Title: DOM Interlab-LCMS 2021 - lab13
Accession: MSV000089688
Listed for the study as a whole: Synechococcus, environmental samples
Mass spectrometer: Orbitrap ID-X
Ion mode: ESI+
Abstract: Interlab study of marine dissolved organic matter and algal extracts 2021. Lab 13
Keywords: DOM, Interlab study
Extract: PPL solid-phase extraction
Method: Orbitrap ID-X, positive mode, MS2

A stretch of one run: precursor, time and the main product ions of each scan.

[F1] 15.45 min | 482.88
[89.15,60]
[130.22,7]
[133.22,47]
[134.22,3]
[173.54,5]
[177.29,15]
[195.32,4]
[239.39,5]
[283.46,100]
[284.46,13]
[465.84,5]
[482.88,5]

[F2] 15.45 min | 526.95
[89.15,64]
[133.22,64]
[134.22,5]
[173.55,4]
[177.29,16]
[283.46,5]
[327.53,100]
[328.53,19]
[509.91,6]
[510.92,4]
[526.95,15]

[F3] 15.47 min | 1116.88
[106.68,4]
[122.39,5]
[131.60,5]
[131.64,4]
[163.92,5]
[173.54,100]
[174.39,6]
[203.01,6]
[278.22,6]
[318.06,7]
[337.18,6]
[365.05,6]
[372.85,6]
[422.74,6]
[471.96,7]
[509.52,6]
[569.95,33]
[570.95,78]
[571.95,35]
[611.01,13]
[612.02,23]
[613.02,17]
[632.56,7]
[1108.21,7]

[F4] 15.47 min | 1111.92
[119.32,5]
[126.38,5]
[126.98,5]
[139.43,5]
[160.48,6]
[173.54,37]
[173.55,14]
[180.68,6]
[184.50,5]
[184.99,5]
[188.50,5]
[193.20,35]
[199.49,6]
[282.56,12]
[294.34,6]
[305.44,100]
[306.44,22]
[310.62,13]
[323.47,13]
[346.51,10]
[472.02,6]
[513.01,7]
[519.08,7]
[566.13,21]
[632.23,7]
[738.60,6]
[909.02,7]
[970.35,7]

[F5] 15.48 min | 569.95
[87.13,4]
[89.15,69]
[130.22,7]
[133.22,66]
[173.54,7]
[173.55,5]
[177.29,21]
[221.36,3]
[283.46,4]
[327.53,6]
[371.60,100]
[553.98,9]
[569.88,3]

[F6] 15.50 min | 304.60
[58.12,11]
[89.44,2]
[90.44,2]
[91.14,30]
[97.72,2]
[100.04,1]
[110.11,2]
[113.17,3]
[116.60,2]
[173.54,10]
[182.30,4]
[212.45,23]
[213.45,2]
[304.46,5]
[304.49,7]
[304.53,4]
[304.57,2]
[304.60,100]

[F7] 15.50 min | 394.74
[65.79,5]
[71.16,7]
[72.09,5]
[81.52,6]
[89.15,69]
[89.18,5]
[90.15,9]
[101.16,12]
[109.02,6]
[117.55,5]
[133.22,40]
[134.22,8]
[144.83,5]
[146.83,5]
[146.84,5]
[146.85,9]
[147.10,5]
[151.25,6]
[177.29,10]
[195.32,100]
[196.32,54]
[239.39,8]
[378.70,7]
[379.68,23]
[389.62,5]

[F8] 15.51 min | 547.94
[76.77,6]
[89.15,10]
[90.03,5]
[113.24,13]
[113.26,5]
[151.25,9]
[173.33,6]
[173.54,37]
[193.20,74]
[194.21,8]
[195.32,13]
[214.52,5]
[231.28,6]
[234.27,8]
[257.43,7]
[276.86,5]
[305.44,100]
[306.45,15]
[309.94,5]
[323.47,11]
[346.51,58]
[347.51,18]
[416.60,6]
[547.93,11]

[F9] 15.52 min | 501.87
[71.19,3]
[72.49,3]
[74.59,3]
[89.15,5]
[107.90,2]
[113.59,3]
[129.26,2]
[133.69,2]
[158.48,2]
[173.54,23]
[179.84,3]
[181.46,2]
[200.06,3]
[220.12,3]
[361.98,3]
[368.80,3]
[372.59,2]
[411.17,3]
[501.77,3]
[501.84,8]
[501.87,100]
[501.92,3]

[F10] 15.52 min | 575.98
[78.41,2]
[89.15,5]
[95.68,2]
[106.74,3]
[133.22,3]
[143.07,2]
[173.54,17]
[173.55,4]
[195.32,5]
[212.74,2]
[224.68,2]
[227.43,7]
[241.46,3]
[275.13,2]
[283.54,3]
[284.55,4]
[387.30,2]
[387.73,3]
[404.49,3]
[457.62,3]
[562.26,2]
[575.86,10]
[575.98,100]
[576.07,4]

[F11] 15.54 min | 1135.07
[107.89,4]
[123.82,3]
[150.89,5]
[173.52,5]
[173.53,11]
[173.54,40]
[173.56,7]
[233.84,5]
[380.06,6]
[407.78,6]
[430.52,6]
[449.71,6]
[588.13,91]
[589.14,100]
[609.62,8]
[610.67,6]
[709.20,5]
[744.31,6]
[826.49,6]

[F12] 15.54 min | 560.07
[83.65,1]
[89.15,2]
[97.94,1]
[100.15,1]
[106.38,1]
[157.76,1]
[173.54,12]
[255.49,2]
[269.51,2]
[283.55,1]
[309.63,1]
[359.23,1]
[560.07,100]

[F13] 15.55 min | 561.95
[89.15,9]
[100.92,5]
[117.28,5]
[119.29,4]
[130.91,5]
[133.22,6]
[139.72,5]
[173.54,44]
[195.32,16]
[224.62,5]
[255.48,7]
[282.95,5]
[338.33,6]
[492.70,6]
[544.32,6]
[561.95,100]
[562.08,29]

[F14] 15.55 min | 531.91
[77.61,2]
[89.15,5]
[94.73,3]
[107.19,3]
[124.87,2]
[127.99,3]
[146.85,5]
[146.85,4]
[151.25,7]
[173.54,3]
[173.55,6]
[176.25,3]
[198.24,2]
[225.45,2]
[227.43,4]
[228.96,3]
[361.73,2]
[531.78,4]
[531.87,5]
[531.91,100]
[532.01,11]

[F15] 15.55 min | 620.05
[86.21,4]
[89.11,4]
[89.15,8]
[91.08,5]
[92.67,4]
[97.88,4]
[133.22,8]
[150.54,4]
[157.83,4]
[162.57,4]
[173.54,33]
[173.55,6]
[202.32,5]
[227.43,4]
[239.39,7]
[490.84,6]
[606.37,4]
[619.92,15]
[620.05,100]

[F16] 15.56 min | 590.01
[84.04,2]
[89.15,4]
[146.84,3]
[146.85,4]
[146.86,3]
[149.43,2]
[173.49,3]
[173.54,4]
[181.40,3]
[195.32,7]
[221.05,2]
[227.88,2]
[255.48,3]
[255.84,2]
[287.56,2]
[306.40,3]
[340.09,2]
[549.96,4]
[590.01,29]
[590.14,100]

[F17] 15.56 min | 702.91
[89.15,5]
[91.15,9]
[114.19,41]
[133.22,4]
[167.22,11]
[173.54,7]
[190.26,13]
[223.28,37]
[224.29,5]
[225.27,23]
[239.33,5]
[264.35,5]
[269.24,6]
[285.29,43]
[286.29,8]
[297.38,12]
[299.36,62]
[300.36,14]
[303.32,4]
[308.33,6]
[322.40,11]
[326.36,8]
[343.34,4]
[355.42,100]
[356.42,33]
[359.38,55]
[360.39,16]
[371.47,48]
[372.47,20]
[373.45,6]
[382.42,13]
[383.42,5]
[429.51,36]
[430.52,17]
[445.56,18]
[446.56,10]

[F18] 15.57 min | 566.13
[173.54,3]
[281.57,38]
[282.56,100]
[283.56,21]
[299.60,39]
[300.61,8]
[309.63,39]
[310.62,99]
[311.62,22]
[327.66,39]
[328.67,9]
[566.13,89]

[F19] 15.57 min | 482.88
[89.15,65]
[133.22,51]
[177.29,18]
[195.32,5]
[239.39,5]
[283.46,100]
[284.46,14]
[465.84,6]
[482.88,5]

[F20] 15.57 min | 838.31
[93.87,4]
[98.99,5]
[111.74,5]
[131.70,6]
[133.48,6]
[143.41,6]
[154.43,7]
[173.54,100]
[186.67,6]
[190.39,6]
[200.46,6]
[206.36,7]
[211.66,9]
[217.59,7]
[283.54,14]
[289.30,7]
[293.82,7]
[313.58,18]
[337.61,14]
[338.61,9]
[346.93,9]
[566.04,10]
[581.81,12]
[583.83,17]
[820.95,8]
[838.31,62]

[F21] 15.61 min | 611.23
[173.54,6]
[173.55,5]
[281.57,30]
[282.56,74]
[283.56,13]
[299.60,34]
[300.61,7]
[309.63,27]
[310.62,73]
[311.62,15]
[327.66,32]
[328.67,6]
[566.08,3]
[566.13,100]
[567.13,47]

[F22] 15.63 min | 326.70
[61.58,20]
[64.15,18]
[70.79,21]
[75.27,20]
[77.07,25]
[77.31,21]
[82.94,18]
[86.21,20]
[89.15,55]
[95.69,23]
[100.74,22]
[139.00,20]
[173.54,100]
[236.69,23]
[254.54,21]
[297.64,26]
[301.87,25]
[303.83,24]
[310.62,34]

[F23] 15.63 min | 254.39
[57.71,6]
[79.87,6]
[80.71,6]
[103.45,7]
[104.66,6]
[117.21,6]
[123.79,7]
[123.84,5]
[126.40,7]
[143.73,7]
[151.48,7]
[173.54,15]
[198.28,100]
[254.39,35]
[254.43,10]
[254.44,10]
[254.46,16]
[254.50,12]

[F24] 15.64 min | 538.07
[173.54,6]
[281.57,23]
[282.56,86]
[282.58,30]
[283.56,100]
[284.57,11]
[299.60,24]
[300.61,32]
[301.61,4]

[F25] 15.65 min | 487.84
[107.18,3]
[130.01,2]
[137.13,3]
[138.94,2]
[141.19,2]
[153.80,3]
[173.54,5]
[173.55,11]
[206.22,2]
[248.27,3]
[325.30,2]
[328.73,2]
[391.73,4]
[435.53,2]
[487.81,3]
[487.84,100]

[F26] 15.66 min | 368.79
[101.16,2]
[115.13,1]
[141.35,1]
[173.54,7]
[173.55,4]
[312.64,1]
[324.65,4]
[368.75,13]
[368.79,100]
[368.82,2]

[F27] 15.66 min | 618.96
[111.15,24]
[116.82,14]
[120.13,14]
[125.26,15]
[129.18,42]
[146.84,15]
[146.85,17]
[161.36,14]
[166.87,14]
[173.54,23]
[181.14,16]
[183.28,23]
[201.31,100]
[225.01,13]
[255.41,20]
[255.48,26]
[269.52,33]
[283.54,46]
[314.70,17]
[329.49,20]
[357.50,28]
[401.61,40]
[458.60,16]
[601.92,51]
[602.92,44]
[618.96,19]

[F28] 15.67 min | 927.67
[98.53,4]
[98.70,3]
[112.09,4]
[117.44,5]
[120.88,4]
[131.39,5]
[131.96,5]
[133.49,4]
[137.87,6]
[172.48,6]
[173.54,100]
[179.60,7]
[251.17,8]
[272.46,7]
[295.86,8]
[309.58,32]
[310.59,11]
[397.09,7]
[399.51,7]
[405.97,6]
[571.53,7]
[692.40,9]

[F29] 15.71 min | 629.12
[83.03,3]
[87.13,5]
[89.15,60]
[95.18,3]
[103.85,3]
[131.20,4]
[133.22,65]
[134.22,5]
[146.84,3]
[173.54,6]
[177.29,16]
[191.07,3]
[221.36,5]
[283.46,3]
[357.40,3]
[357.50,10]
[404.52,7]
[415.67,56]
[416.67,10]
[516.76,8]
[588.13,100]
[589.14,62]
[612.08,4]
[629.00,32]
[629.12,32]

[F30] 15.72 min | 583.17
[89.15,9]
[95.66,5]
[97.99,4]
[99.57,5]
[126.67,5]
[131.86,5]
[141.33,5]
[173.54,47]
[242.77,5]
[281.57,40]
[282.56,100]
[283.56,20]
[289.96,5]
[291.98,5]
[296.39,5]
[299.60,49]
[300.61,10]
[328.77,6]
[332.63,6]
[538.07,70]
[539.07,42]

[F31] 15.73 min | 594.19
[173.54,13]
[282.56,4]
[309.63,32]
[310.62,100]
[311.60,4]
[311.62,20]
[327.66,30]
[328.67,6]
[338.68,4]
[594.19,33]

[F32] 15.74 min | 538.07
[89.15,75]
[133.22,72]
[173.54,10]
[177.29,23]
[239.38,5]
[281.57,6]
[282.56,16]
[282.58,13]
[283.46,7]
[283.56,38]
[283.58,7]
[284.57,21]
[299.60,8]
[300.61,10]
[301.61,8]
[327.53,100]
[523.94,6]

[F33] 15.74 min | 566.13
[281.57,33]
[282.56,100]
[283.56,20]
[299.60,34]
[300.61,7]
[309.63,31]
[310.62,99]
[311.62,24]
[327.66,32]
[328.67,8]
[566.13,66]

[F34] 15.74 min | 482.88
[89.15,61]
[130.22,3]
[133.22,50]
[134.22,3]
[173.55,4]
[177.29,16]
[195.32,5]
[239.39,4]
[283.46,100]
[284.46,16]
[441.74,4]
[465.84,6]
[482.88,7]

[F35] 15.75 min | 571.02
[87.13,4]
[89.15,100]
[90.15,4]
[130.22,5]
[133.22,85]
[134.22,7]
[177.29,25]
[221.36,4]
[283.46,4]
[327.53,3]
[371.60,89]
[372.60,19]
[553.98,3]
[554.98,4]
[571.02,23]

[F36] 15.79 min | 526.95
[89.15,66]
[90.15,3]
[130.22,8]
[133.22,75]
[134.22,5]
[173.54,6]
[177.29,17]
[221.36,4]
[239.39,5]
[283.46,5]
[327.53,100]
[328.53,21]
[509.91,4]
[510.91,4]
[526.95,17]

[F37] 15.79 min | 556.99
[87.13,3]
[89.15,100]
[90.15,4]
[130.22,4]
[133.22,90]
[134.22,8]
[173.54,11]
[173.55,9]
[177.29,32]
[221.36,4]
[283.46,4]
[327.53,9]
[371.60,91]
[372.60,18]
[539.95,7]
[540.96,5]
[556.99,24]

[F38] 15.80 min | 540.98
[89.15,71]
[130.22,4]
[133.22,66]
[134.22,6]
[177.29,19]
[197.39,4]
[221.36,4]
[239.39,4]
[282.58,4]
[283.46,5]
[283.56,10]
[283.58,3]
[284.57,8]
[285.57,3]
[327.53,100]
[328.53,22]
[523.94,5]
[524.95,3]
[540.98,15]
[541.08,15]

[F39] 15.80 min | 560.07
[89.15,15]
[106.71,9]
[119.92,10]
[133.22,12]
[141.71,9]
[151.25,14]
[166.91,12]
[173.54,100]
[235.60,9]
[255.48,22]
[283.54,18]
[284.22,9]
[292.94,10]
[304.92,9]
[357.50,28]
[398.57,19]
[425.56,16]
[497.68,10]
[530.17,10]

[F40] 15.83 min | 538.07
[281.57,33]
[282.56,100]
[283.56,21]
[299.60,36]
[300.61,8]
[538.07,30]
